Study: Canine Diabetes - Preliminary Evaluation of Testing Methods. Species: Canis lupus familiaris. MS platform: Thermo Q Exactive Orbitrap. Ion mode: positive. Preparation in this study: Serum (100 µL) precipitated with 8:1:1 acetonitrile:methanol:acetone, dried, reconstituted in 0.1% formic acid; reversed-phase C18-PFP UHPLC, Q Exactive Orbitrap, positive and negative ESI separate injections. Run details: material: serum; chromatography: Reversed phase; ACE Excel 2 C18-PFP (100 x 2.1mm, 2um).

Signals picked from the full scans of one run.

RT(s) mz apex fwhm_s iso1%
40 672.7759 6.0e5 1 -
40 300.8833 5.7e5 2 -
40 662.7477 4.8e5 1 -
40 732.7316 4.8e5 1 -
40 155.0787 4.8e5 1 -
40 259.0639 4.7e5 1 -
40 414.8493 4.4e5 1 -
40 540.7953 4.1e5 1 -
40 327.0509 3.7e5 4 -
40 730.7349 3.6e5 1 -
40 790.6912 3.6e5 1 -
40 800.7198 3.5e5 1 -
40 666.7423 2.9e5 1 -
40 608.7845 2.9e5 1 -
40 426.8290 2.8e5 2 -
40 792.6871 2.4e5 1 -
40 428.8262 2.2e5 2 -
40 302.8800 1.9e5 2 -
40 528.7695 1.2e6 2 -
40 596.7564 9.0e5 1 -
40 654.7153 7.2e5 2 -
40 594.7593 6.3e5 1 -
40 472.8081 6.1e5 1 -
40 530.7663 6.1e5 2 -
40 346.8617 5.9e5 2 -
40 656.7132 4.8e5 1 -
40 722.7029 4.7e5 1 -
40 598.7545 4.6e5 1 -
40 360.8387 4.2e5 2 -
40 203.2225 4.1e5 5 -
40 652.7187 3.7e5 2 -
40 714.6711 3.6e5 2 -
40 780.6620 3.2e5 1 -
40 724.7000 3.1e5 1 -
40 782.6583 2.8e5 1 -
40 720.7072 2.6e5 1 -
40 484.7877 2.2e5 2 -
40 906.6091 1.9e5 1 -
40 774.6254 1.9e5 1 -
40 220.9234 1.7e5 2 -
40 486.7848 1.7e5 2 -
40 129.1384 1.6e5 1 -
40 898.5730 1.6e5 2 -
41 404.8202 1.0e6 2 -
41 526.7723 9.8e5 2 -
41 462.7790 9.3e5 2 -
41 586.7278 9.3e5 2 9
41 278.8745 8.6e5 2 -
41 516.7435 7.9e5 2 -
41 644.6863 6.0e5 2 15
41 584.7307 5.4e5 2 -
41 702.6457 4.2e5 2 23
41 712.6748 4.1e5 2 -
41 209.0897 3.4e5 3 -
41 772.6308 3.0e5 2 -
41 642.6902 2.9e5 2 -
41 770.6350 2.8e5 2 -
41 464.7767 2.3e5 2 -
41 710.6803 2.3e5 2 -
41 830.5881 2.1e5 1 -
41 648.6797 2.1e5 1 -
41 840.6149 1.8e5 1 -
41 838.6171 1.8e5 2 -
41 764.5991 1.7e5 2 -
41 452.7502 1.2e6 2 -
41 336.8329 1.2e6 2 -
41 508.7119 9.2e5 2 -
41 576.6989 8.6e5 2 -
41 520.7377 8.5e5 2 -
41 510.7088 7.9e5 2 -
41 578.6960 6.2e5 2 -
41 566.6699 5.5e5 2 -
41 634.6577 5.2e5 2 -
41 574.7014 4.6e5 2 -
41 636.6546 4.2e5 2 -
41 454.7472 3.9e5 2 -
41 396.7885 3.4e5 2 -
41 762.6011 2.9e5 2 -
41 580.6922 2.9e5 2 -
41 522.7342 2.6e5 2 -
41 760.6060 2.4e5 1 -
41 820.5596 2.1e5 2 -
41 706.6416 2.0e5 2 -
41 632.6606 2.0e5 2 -
41 696.6098 1.9e5 2 -
41 818.5611 1.7e5 2 -
41 700.6475 1.7e5 2 -
41 384.7627 1.3e6 2 -
41 380.7686 1.3e6 2 -
41 518.7407 1.2e6 2 -
41 448.7561 1.1e6 2 -
41 440.7243 1.0e6 2 -
41 442.7214 8.4e5 2 -
41 438.7273 6.0e5 2 -
41 568.6674 5.6e5 2 -
41 506.7148 5.1e5 2 -
41 406.7715 4.8e5 2 -
41 386.7595 4.1e5 2 -
41 444.7182 3.8e5 2 -
41 512.7055 3.7e5 2 -
41 328.8010 3.3e5 2 -
41 694.6128 3.1e5 2 -
41 624.6281 3.0e5 2 -
41 692.6171 2.9e5 2 -
41 626.6254 2.9e5 2 -
41 570.6644 2.9e5 2 -
41 502.6770 2.7e5 2 -
41 638.6513 2.3e5 2 -
41 752.5712 2.0e5 2 -
41 628.6223 2.0e5 2 -
41 526.6844 1.8e5 1 -
41 79.9897 1.7e5 2 -
41 888.5452 1.7e5 1 -
41 84.9112 1.7e5 2 -
41 338.7840 4.8e5 2 -
41 122.9243 4.5e5 2 -
41 226.8617 4.3e5 2 -
41 466.7274 3.5e5 2 -
41 270.8429 3.0e5 2 -
41 564.6727 2.6e5 2 -
41 338.8297 1.8e5 2 -
41 684.5841 1.7e5 2 -
41 121.9742 1.6e5 2 -
41 192.9983 1.6e5 2 -
41 282.8227 1.0e6 2 -
41 280.8257 1.0e6 2 -
41 290.8545 9.7e5 2 -
41 292.8515 6.8e5 2 -
41 154.8801 6.8e5 2 -
41 164.9089 5.0e5 2 -
41 114.8929 4.7e5 2 -
41 418.7973 4.4e5 2 -
41 476.7561 3.2e5 2 -
41 474.7590 2.5e5 2 -
41 592.6730 1.9e5 2 -
42 112.8956 1.3e6 2 -
42 268.0272 9.3e5 1 -
42 355.0566 6.8e5 1 -
42 348.8128 6.8e5 2 -
42 358.8416 6.5e5 2 -
42 408.7684 6.5e5 2 -
42 350.8099 6.5e5 2 -
42 336.0144 5.5e5 1 -
42 255.9772 4.9e5 1 -
42 265.0875 4.6e5 1 -
42 416.8002 4.2e5 2 -
42 135.9769 2.6e5 2 -
42 468.7246 2.6e5 2 -
42 205.0919 2.5e5 1 -
42 284.0011 2.5e5 1 -
42 534.7149 2.5e5 2 -
42 285.9876 2.3e5 1 -
42 524.6856 2.1e5 2 -
42 464.7302 2.0e5 2 -
42 100.9168 1.9e5 2 -
42 166.9061 1.8e5 2 -
42 810.5292 1.6e5 2 -
42 340.7811 6.2e5 2 -
42 398.7398 4.7e5 2 -
42 138.0523 2.8e5 5 -
42 202.0683 2.8e5 1 -
42 183.1100 2.6e5 1 -
42 396.7432 2.6e5 2 -
42 456.6981 2.5e5 2 -
42 305.9597 2.1e5 1 -
42 245.9485 1.9e5 1 -
42 238.8410 1.8e5 1 -
42 211.1412 1.1e6 1 -
42 500.6800 5.4e5 2 -
42 498.6829 5.4e5 2 -
42 185.9595 5.0e5 2 -
42 556.6415 3.6e5 2 -
42 271.0393 3.3e5 1 -
42 165.9874 3.0e5 2 -
42 237.9724 2.9e5 1 -
42 558.6383 2.8e5 2 -
42 560.6355 2.7e5 1 -
42 496.6855 2.4e5 2 -
42 76.0393 1.3e6 1 -
42 270.7969 1.3e6 1 -
42 434.6894 1.1e6 1 -
42 260.8140 1.0e6 1 -
42 376.7310 1.0e6 1 -
42 428.6982 1.0e6 1 -
42 488.6544 9.4e5 1 -
42 548.6097 9.1e5 1 -
42 274.7911 8.9e5 1 -
42 492.6484 8.8e5 1 -
42 214.8356 8.4e5 2 -
42 212.8385 7.7e5 2 -
42 330.7524 7.5e5 1 -
42 318.7724 7.3e5 1 -
42 388.7107 6.4e5 1 -
42 390.7076 6.2e5 1 -
42 448.6664 5.9e5 1 -
42 156.8772 5.1e5 2 -
42 343.8604 5.0e5 1 -
42 328.7553 4.9e5 1 -
42 257.9983 4.7e5 1 -
42 112.0366 4.6e5 1 -
